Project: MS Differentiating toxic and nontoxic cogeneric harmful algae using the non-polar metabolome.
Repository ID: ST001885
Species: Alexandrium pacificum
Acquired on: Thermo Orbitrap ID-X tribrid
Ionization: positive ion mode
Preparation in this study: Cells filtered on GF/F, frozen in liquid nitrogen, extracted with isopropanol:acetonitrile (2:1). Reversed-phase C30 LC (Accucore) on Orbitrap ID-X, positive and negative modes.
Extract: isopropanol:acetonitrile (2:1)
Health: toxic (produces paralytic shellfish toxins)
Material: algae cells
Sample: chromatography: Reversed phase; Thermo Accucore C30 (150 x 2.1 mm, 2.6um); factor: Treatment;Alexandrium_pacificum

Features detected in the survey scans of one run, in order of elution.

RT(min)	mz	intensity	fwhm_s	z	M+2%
7.95	892.889	5.8e5	4	-	-
7.96	686.612	7.3e5	4	-	-
7.96	999.813	5.9e5	7	-	-
7.96	959.746	5.6e5	4	1	-
7.97	1174.880	3.0e6	5	1	38
7.97	790.765	2.2e6	4	1	22
7.97	877.869	1.6e6	4	1	-
7.97	1000.869	1.5e6	3	1	32
7.97	865.870	1.4e6	4	1	-
7.97	1030.880	1.2e6	4	1	34
7.97	949.795	1.1e6	4	-	-
7.97	1778.442	8.1e5	8	1	102
7.97	536.438	6.8e5	6	-	-
7.97	1066.880	5.3e5	4	-	-
7.98	898.786	2.8e6	7	1	-
7.98	1016.864	2.6e6	4	1	29
7.98	1774.494	2.3e6	8	1	25
7.98	1823.506	2.1e6	3	1	87
7.98	851.854	1.6e6	5	1	-
7.98	976.833	1.3e6	3	1	-
7.98	1054.880	1.1e6	4	1	35
7.98	854.760	8.8e5	4	1	-
7.98	1800.505	8.3e5	3	1	-
7.98	974.817	8.0e5	4	1	-
7.98	1098.848	7.9e5	3	1	-
7.98	941.699	7.6e5	4	-	-
7.98	891.885	6.9e5	5	-	-
7.98	1849.520	5.6e5	6	1	108
7.99	1040.864	2.1e6	4	-	-
7.99	806.724	1.3e6	8	-	-
7.99	1828.462	9.4e5	3	1	73
7.99	1113.888	8.8e5	7	-	-
7.99	962.817	8.4e5	3	1	-
7.99	1874.526	6.1e5	2	1	-
7.99	1014.885	5.6e5	5	1	-
8.00	932.770	1.6e6	4	1	-
8.00	975.741	1.5e6	4	1	-
8.00	951.741	1.1e6	4	1	-
8.00	1167.856	6.6e5	6	1	-
8.01	944.770	4.3e6	4	1	-
8.01	479.392	1.5e6	11	-	-
8.02	1186.901	2.3e6	7	1	-
8.02	1164.909	1.2e6	7	-	-
8.02	902.760	9.8e5	3	1	-
8.02	807.727	6.4e5	7	1	-
8.02	1193.872	5.9e5	9	-	-
8.03	966.848	2.4e6	4	-	-
8.03	1138.901	2.4e6	9	1	35
8.03	876.802	1.8e6	2	1	-
8.03	822.755	1.6e6	3	-	-
8.03	850.786	1.6e6	2	-	-
8.03	1062.870	5.3e5	8	-	-
8.04	1702.415	8.9e5	4	1	77
8.04	1728.430	7.0e5	6	1	77
8.04	1697.460	3.3e6	4	1	58
8.04	972.802	3.0e6	4	1	21
8.04	1600.177	2.7e6	10	-	-
8.04	899.790	2.0e6	4	1	26
8.04	1725.471	1.5e6	6	1	-
8.04	1749.483	1.5e6	4	1	-
8.04	1671.445	1.3e6	6	1	-
8.04	1194.876	5.5e5	9	-	-
8.05	964.833	3.4e6	4	1	-
8.05	1500.124	2.2e6	5	1	60
8.05	858.755	1.9e6	6	1	18
8.05	1165.920	1.9e6	9	-	-
8.05	873.774	9.8e5	3	-	-
8.05	934.786	9.3e5	5	1	-
8.05	1753.434	6.2e5	4	-	-
8.06	1188.916	4.3e6	9	1	41
8.06	976.869	2.4e6	4	1	25
8.06	978.849	2.3e6	4	1	-
8.06	852.765	2.2e6	4	1	17
8.06	1810.531	1.8e6	2	1	-
8.06	990.885	1.5e6	4	1	34
8.06	899.710	1.3e6	4	1	-
8.06	911.747	1.1e6	3	1	-
8.06	1783.511	9.0e5	3	1	77
8.06	1270.974	8.3e5	3	1	-
8.06	826.750	7.9e5	4	1	-
8.06	1114.901	7.8e5	5	-	-
8.06	1809.527	7.3e5	4	-	-
8.06	1205.851	6.6e5	3	1	41
8.06	1589.481	5.9e5	2	-	-
8.07	961.762	2.2e6	4	1	25
8.07	821.742	1.9e6	2	-	-
8.07	1720.466	1.8e6	4	1	-
8.07	1621.429	1.7e6	3	1	64
8.07	1733.496	1.5e6	4	1	78
8.07	1647.443	1.1e6	5	1	94
8.07	1626.384	7.1e5	3	1	-
8.07	1087.873	5.7e5	22	-	-
8.07	934.822	5.2e5	4	-	-
8.08	908.770	4.6e6	6	1	13
8.08	832.739	3.7e6	5	1	16
8.08	1040.901	3.2e6	4	1	29
8.08	1164.916	2.0e6	9	-	-
8.08	808.754	1.4e6	4	1	-
8.08	984.838	1.4e6	4	1	34
8.08	724.661	7.9e5	3	1	-
8.08	1726.463	7.7e5	4	-	-
8.08	1595.413	7.0e5	3	1	-
8.08	1683.481	6.4e5	2	1	-
8.08	939.780	5.4e5	3	-	-
8.08	1652.399	5.4e5	4	1	84
8.09	707.634	1.3e6	4	1	26
8.09	949.796	9.1e5	7	1	-
8.09	173.449	7.4e5	4	-	-
8.09	1707.480	6.9e5	3	1	-
8.09	835.750	5.6e5	4	-	-
8.09	1677.403	5.6e5	4	-	-
8.10	1545.398	4.2e6	3	1	60
8.10	797.733	3.4e6	4	1	-
8.10	822.755	3.3e6	4	1	21
8.10	1571.413	3.1e6	3	1	71
8.10	771.718	2.1e6	3	-	-
8.10	1550.353	1.4e6	3	1	56
8.10	850.786	1.1e6	5	1	-
8.10	495.441	9.9e5	3	1	-
8.10	1576.368	8.5e5	3	1	99
8.10	1524.337	7.5e5	2	1	-
8.10	549.488	6.8e5	6	1	-
8.10	922.843	5.9e5	5	1	-
8.11	773.663	3.2e6	4	1	-
8.11	1519.382	1.9e6	3	1	55
8.11	523.472	8.0e5	6	1	-
8.12	1674.462	8.8e5	6	-	-
8.12	836.770	7.7e5	2	-	-
8.12	1020.874	5.2e5	5	-	-
8.13	1477.317	3.7e6	3	1	49
8.13	1456.257	1.2e6	3	1	59
8.13	1597.429	1.1e6	4	1	43
8.13	1482.272	1.1e6	3	1	57
8.13	928.775	7.5e5	5	1	-
8.13	878.781	5.9e5	3	1	-
8.14	1451.302	3.9e6	3	1	52
8.15	854.760	3.1e6	4	1	-
8.15	944.770	1.2e6	5	1	-
8.15	968.855	9.1e5	4	-	-
8.15	1584.319	9.0e5	4	1	85
8.15	743.678	8.5e5	5	-	-
8.15	714.643	6.8e5	5	-	-
8.15	1682.414	6.5e5	4	-	-
8.15	918.840	1.3e6	3	-	-
8.15	1700.479	8.0e5	3	1	-
8.15	1004.776	5.1e5	5	-	-
8.16	727.638	4.3e6	4	1	8
8.16	1529.348	3.4e6	4	1	51
8.16	1579.364	2.7e6	4	1	60
8.16	1090.904	2.6e6	3	1	21
8.16	1553.348	2.4e6	3	1	63
8.16	1214.932	2.4e6	8	-	-
8.16	741.654	2.2e6	3	1	-
8.16	1508.288	2.0e6	4	1	65
8.16	726.643	1.4e6	4	1	-
8.16	1068.895	1.1e6	3	1	-
8.16	1024.833	1.0e6	4	1	-
8.16	721.557	8.4e5	4	1	-
8.16	1534.304	8.1e5	5	1	64
8.16	1082.911	8.0e5	5	1	-
8.16	413.309	7.9e5	3	-	-
8.16	1006.864	7.3e5	3	-	-
8.16	1650.462	7.0e5	4	1	-
8.16	1624.448	6.9e5	5	-	-
8.16	1310.035	6.5e5	4	-	-
8.16	982.871	6.1e5	4	-	-
8.16	849.774	5.6e5	6	-	-
8.17	825.695	2.5e6	6	1	20
8.17	1119.914	2.1e6	3	-	-
8.17	742.674	1.8e6	5	-	-
8.17	1118.911	1.6e6	3	-	-
8.17	1132.927	1.5e6	3	1	36
8.17	1086.870	8.8e5	13	-	-
8.17	1731.426	8.7e5	3	1	81
8.17	924.802	8.0e5	4	-	-
8.17	934.786	7.8e5	5	-	-
8.17	1065.889	6.2e5	8	-	-
8.17	1683.416	5.5e5	3	-	-
8.17	880.775	5.5e5	4	-	-
8.18	1192.939	1.0e6	7	1	-
8.18	1053.788	1.0e6	4	1	33
8.18	932.807	7.9e5	6	1	-
8.18	895.816	6.2e5	2	-	-
8.19	982.822	2.5e6	4	1	28
8.21	1190.932	3.0e6	7	1	-
8.21	1215.936	2.1e6	8	-	-
8.21	1795.486	1.8e6	4	1	-
8.21	1203.914	1.2e6	4	1	-
8.21	1794.485	1.0e6	5	-	-
8.21	894.812	1.0e6	4	-	-
8.21	1064.885	7.5e5	8	-	-
8.21	1602.193	5.3e5	2	1	-
8.21	1195.888	5.2e5	3	1	-
8.22	958.822	3.6e6	3	1	23
8.22	1560.319	7.8e5	3	1	-
8.22	802.729	5.8e5	4	-	-
8.23	899.790	2.1e6	3	-	-
8.23	1556.367	1.3e6	4	1	37
8.23	1605.380	8.0e5	3	1	45
8.23	920.828	7.0e5	6	1	-
8.24	972.802	4.6e6	4	1	25
8.24	954.791	3.8e6	4	1	-
8.24	1088.885	2.3e6	9	1	33
8.24	1783.480	1.5e6	6	1	-
8.24	904.776	1.2e6	4	1	-
8.25	900.802	3.7e6	4	1	-
8.25	952.823	9.5e5	5	-	-
8.25	1168.939	7.1e5	10	-	-
8.25	1707.450	7.0e5	6	-	-
8.26	928.833	1.7e6	4	1	-
8.26	940.869	1.0e6	5	-	-
8.26	1614.192	5.8e5	6	-	-
8.26	1624.448	5.4e5	2	-	-
8.26	1018.880	2.7e6	10	1	31
8.26	1032.895	1.7e6	10	-	-
8.26	926.853	1.6e6	6	1	-
8.26	173.449	1.5e6	5	-	-
8.26	1832.493	1.2e6	4	1	58
8.26	1649.459	9.3e5	3	1	86
8.26	910.786	7.1e5	6	1	-
8.26	901.787	6.3e5	5	-	-
8.26	1712.514	6.2e5	4	-	-
8.26	888.802	5.9e5	3	-	-
8.27	851.710	4.6e6	8	1	-
8.27	1675.475	3.9e6	4	1	72
8.27	978.848	2.2e6	5	1	-
8.27	1167.935	1.9e6	11	-	-
8.27	876.782	1.5e6	6	1	-
8.27	551.503	1.4e6	3	-	-
8.27	945.858	1.3e6	6	-	-
8.27	577.519	1.2e6	5	-	-
8.27	573.488	1.1e6	4	1	-
8.27	1853.553	1.1e6	4	1	94
8.27	1699.475	1.1e6	4	1	-
8.27	1761.527	9.0e5	4	1	102
8.27	964.816	8.6e5	4	-	-
8.27	964.833	8.1e5	6	-	-
8.27	963.812	7.9e5	4	-	-
8.27	913.797	7.0e5	4	1	-
8.27	623.504	6.3e5	4	-	-
8.27	1126.879	5.6e5	4	-	-
8.28	929.748	2.0e6	7	-	-
8.28	173.448	1.5e6	4	-	-
8.28	1735.514	7.4e5	3	1	-
8.28	941.872	6.0e5	6	-	-
8.29	1775.507	3.9e6	4	1	-
8.29	808.739	2.2e6	5	1	21
8.29	1756.462	1.7e6	6	1	66
8.29	782.724	1.3e6	6	-	-
8.29	878.817	8.9e5	6	-	-
8.30	1806.477	1.2e6	6	1	-
8.30	875.790	1.1e6	3	-	-
8.30	1730.446	9.5e5	6	1	-
8.30	1780.462	6.7e5	3	1	-
8.30	939.821	5.2e5	4	-	-
8.31	1152.895	3.1e6	5	1	37
8.31	958.822	2.6e6	5	-	-
8.31	1008.838	1.7e6	4	1	-
8.31	880.776	7.4e5	4	1	-
8.31	1240.948	5.6e5	11	1	-
8.32	1166.932	2.2e6	11	-	-
8.32	1050.848	1.4e6	4	1	30
8.32	792.781	9.9e5	6	1	-
8.32	1116.916	7.8e5	2	-	-
8.32	853.717	7.5e5	9	-	-
8.32	893.901	6.5e5	3	-	-
8.32	995.729	5.2e5	3	-	-
8.32	943.715	5.2e5	7	1	-
8.33	1216.948	4.1e6	9	1	42
8.33	783.727	5.6e5	5	-	-
8.34	978.885	9.8e5	4	1	-
8.34	992.900	7.0e5	4	-	-
8.34	1221.903	6.8e5	4	1	-
8.34	828.745	6.6e5	4	1	-
8.34	879.885	6.3e5	3	-	-
8.35	1044.895	8.7e5	4	1	-
8.35	1868.503	7.8e5	4	1	-
8.36	834.755	1.4e6	6	1	-
8.36	1033.899	1.2e6	7	1	-
8.36	979.773	8.4e5	4	1	38
8.36	913.762	7.5e5	4	1	-
8.36	1058.911	7.2e5	4	1	-
8.37	953.757	2.8e6	4	1	22
8.37	1003.773	1.2e6	4	1	24
8.37	1197.903	7.8e5	7	1	47
8.37	1247.919	6.2e5	6	1	50
8.37	1068.896	5.5e5	5	1	-
8.38	1192.948	3.3e6	8	1	-
8.38	1242.964	2.1e6	9	1	48
8.38	1142.932	1.5e6	8	-	-
8.38	1114.901	1.4e6	25	-	-
8.38	1092.908	6.4e5	12	-	-
8.39	413.266	8.7e5	7	1	-
8.39	1095.856	7.4e5	7	1	21
8.39	972.802	7.2e5	4	1	-
8.40	994.880	2.4e6	4	1	23
8.40	1090.901	2.3e6	13	1	-
8.40	1126.880	1.7e6	4	1	39
8.40	1034.854	6.7e5	5	1	32
8.41	929.757	2.7e6	4	1	22
8.41	1008.896	1.7e6	4	1	27
8.41	968.864	1.5e6	4	1	25
8.41	903.742	1.1e6	4	1	26
8.41	1115.904	1.1e6	16	-	-
8.41	952.833	8.5e5	4	1	25
8.41	1005.788	7.2e5	3	1	25
8.42	877.726	2.1e6	4	1	20
8.42	1070.911	5.6e5	4	1	-
8.43	942.849	2.7e6	4	1	-
8.43	956.864	1.8e6	4	1	-
8.43	982.880	9.4e5	4	1	30
8.44	880.797	2.6e6	4	1	10
8.44	1140.917	2.3e6	12	-	-
8.44	861.774	1.0e6	8	1	-
8.44	936.802	7.6e5	7	1	-
8.44	1121.872	5.3e5	6	-	-
8.44	888.802	5.1e5	5	-	-
8.45	1677.491	7.8e5	3	1	-
8.45	1580.187	7.3e5	4	1	60
8.45	820.813	6.5e5	5	1	-
8.45	1703.507	6.5e5	4	1	-
8.45	938.817	6.4e5	4	1	-
8.46	876.802	2.1e6	3	1	-
8.46	1218.964	1.6e6	11	-	-
8.46	1213.032	7.7e5	4	1	40
8.46	904.833	7.2e5	4	1	-
8.47	1658.447	1.7e6	6	1	79
8.47	860.770	1.7e6	9	-	-
8.47	804.744	1.1e6	4	-	-
8.47	750.734	1.1e6	4	1	-
8.47	828.744	9.9e5	5	1	-
8.47	805.748	9.5e5	4	1	-
8.47	834.827	5.9e5	4	1	-
8.48	1632.431	3.7e6	4	1	58
8.48	878.817	2.2e6	5	1	-
8.48	1268.979	1.5e6	9	1	42
8.48	577.519	1.1e6	4	1	-
8.48	173.448	8.0e5	7	-	-
8.48	863.781	5.8e5	4	-	-
8.49	1024.833	3.6e6	4	1	22
8.49	851.789	3.5e6	4	1	12
8.49	910.786	2.0e6	4	1	27
8.49	1606.416	1.8e6	4	1	68
8.49	1219.967	1.5e6	11	1	-
8.49	549.488	1.3e6	4	1	-
8.49	523.472	1.3e6	4	1	-
8.49	864.802	1.2e6	4	1	-
8.49	852.793	1.1e6	5	1	-
8.49	1942.523	7.2e5	4	-	-
8.49	895.698	7.0e5	4	1	-
8.49	801.695	3.1e6	5	1	20
8.49	1141.920	1.9e6	12	-	-
8.49	1575.445	1.5e6	3	1	57
8.49	1943.523	1.4e6	4	1	-
8.49	1280.958	7.3e5	4	1	56
8.49	551.503	5.2e5	6	-	-
8.50	858.791	2.8e6	4	1	15
8.50	1685.466	9.6e5	5	-	-
8.51	916.797	2.4e6	6	1	22
8.51	1679.506	2.3e6	5	1	67
8.52	896.770	4.4e6	3	-	-
8.52	700.627	3.5e6	3	-	-
8.52	846.755	2.9e6	3	-	-
8.52	906.791	8.7e5	4	1	-
8.52	1118.932	7.1e5	6	1	-
8.52	979.888	6.3e5	4	1	-
8.53	1684.462	8.9e5	4	-	-
8.53	930.849	8.2e5	3	1	-
8.53	952.869	7.5e5	4	1	-
8.53	966.885	6.4e5	4	1	-
8.53	1686.468	5.4e5	6	1	-
8.54	880.745	3.3e6	5	-	-
8.54	902.817	2.3e6	5	-	-
8.54	1036.869	2.2e6	4	1	23
8.54	903.821	2.1e6	4	1	-
8.54	1705.522	1.5e6	4	1	63
8.54	1094.924	1.2e6	7	-	-
8.54	1118.923	1.1e6	8	1	-
8.54	1731.537	1.0e6	3	1	50
8.54	886.786	8.3e5	4	1	-
8.54	1068.916	7.0e5	5	-	-
8.55	1162.995	6.9e5	7	1	-
8.55	1710.478	6.2e5	4	1	79
8.56	982.880	5.9e5	4	1	-
8.57	1116.917	3.6e6	16	1	-
8.57	968.864	9.5e5	4	1	19
8.57	903.741	8.0e5	4	1	-
8.57	776.749	6.0e5	8	1	-
8.57	960.838	5.9e5	5	1	37
8.58	1092.917	4.1e6	8	1	-
8.58	1097.872	1.2e6	5	1	30
8.58	1121.872	9.4e5	9	1	35
8.58	436.342	5.5e5	10	1	-
8.59	728.659	1.2e6	4	1	10
8.59	1244.979	8.1e5	8	1	54
8.59	1213.010	7.8e5	9	1	-
8.59	1221.982	5.7e5	6	1	-
8.60	1147.888	1.4e6	7	1	27
8.60	1171.966	8.1e5	9	-	-
8.60	1159.867	6.6e5	4	1	45
